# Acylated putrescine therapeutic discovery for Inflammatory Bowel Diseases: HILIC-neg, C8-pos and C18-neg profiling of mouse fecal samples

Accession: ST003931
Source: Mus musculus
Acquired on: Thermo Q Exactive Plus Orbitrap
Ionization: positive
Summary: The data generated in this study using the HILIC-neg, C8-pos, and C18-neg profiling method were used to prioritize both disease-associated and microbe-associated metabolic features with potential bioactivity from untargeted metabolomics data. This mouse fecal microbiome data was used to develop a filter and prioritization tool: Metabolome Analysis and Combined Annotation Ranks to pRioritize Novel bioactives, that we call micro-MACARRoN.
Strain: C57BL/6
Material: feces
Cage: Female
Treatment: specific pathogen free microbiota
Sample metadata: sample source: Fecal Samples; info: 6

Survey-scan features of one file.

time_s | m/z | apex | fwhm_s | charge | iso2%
269 | 450.357 | 3.7e5 | 6 | - | -
270 | 469.343 | 1.8e6 | 6 | 2 | -
270 | 272.258 | 1.4e6 | 6 | 1 | -
270 | 513.369 | 1.2e6 | 5 | 2 | -
270 | 330.300 | 8.1e5 | 10 | - | -
270 | 529.457 | 4.4e5 | 4 | - | -
270 | 388.251 | 3.2e5 | 3 | - | -
270 | 534.322 | 4.0e5 | 3 | 1 | -
270 | 407.316 | 3.3e5 | 6 | - | -
270 | 491.356 | 8.3e5 | 5 | 2 | -
270 | 470.346 | 3.2e5 | 6 | 1 | -
271 | 284.295 | 8.5e5 | 4 | 1 | -
271 | 327.272 | 5.5e5 | 6 | - | -
271 | 294.240 | 3.7e5 | 5 | - | -
271 | 591.430 | 1.6e6 | 8 | - | -
271 | 429.297 | 7.7e5 | 4 | - | -
271 | 292.225 | 3.9e5 | 3 | - | -
271 | 473.324 | 3.8e5 | 6 | - | -
271 | 481.329 | 3.2e5 | 5 | 1 | -
272 | 229.235 | 3.2e5 | 6 | - | -
272 | 481.365 | 8.8e5 | 3 | - | -
272 | 423.362 | 5.8e5 | 4 | - | -
272 | 441.321 | 6.5e5 | 7 | - | -
272 | 228.232 | 1.8e6 | 6 | - | -
272 | 441.373 | 1.6e6 | 3 | 1 | 6
272 | 431.313 | 1.0e6 | 6 | 1 | -
272 | 349.181 | 7.1e5 | 6 | 1 | -
272 | 409.331 | 5.5e5 | 4 | - | -
272 | 227.128 | 4.9e5 | 6 | 1 | -
273 | 409.271 | 8.9e5 | 4 | - | -
273 | 387.289 | 5.1e5 | 5 | 1 | -
273 | 371.163 | 4.5e5 | 5 | 1 | -
273 | 331.224 | 6.6e5 | 6 | 1 | -
273 | 237.164 | 4.8e5 | 5 | - | -
274 | 394.329 | 1.5e6 | 7 | 1 | -
274 | 253.252 | 3.8e5 | 6 | - | -
274 | 390.298 | 1.2e6 | 5 | 1 | -
274 | 368.316 | 1.7e6 | 6 | 1 | 6
274 | 360.362 | 1.6e6 | 4 | 1 | -
274 | 487.376 | 6.6e5 | 7 | 1 | -
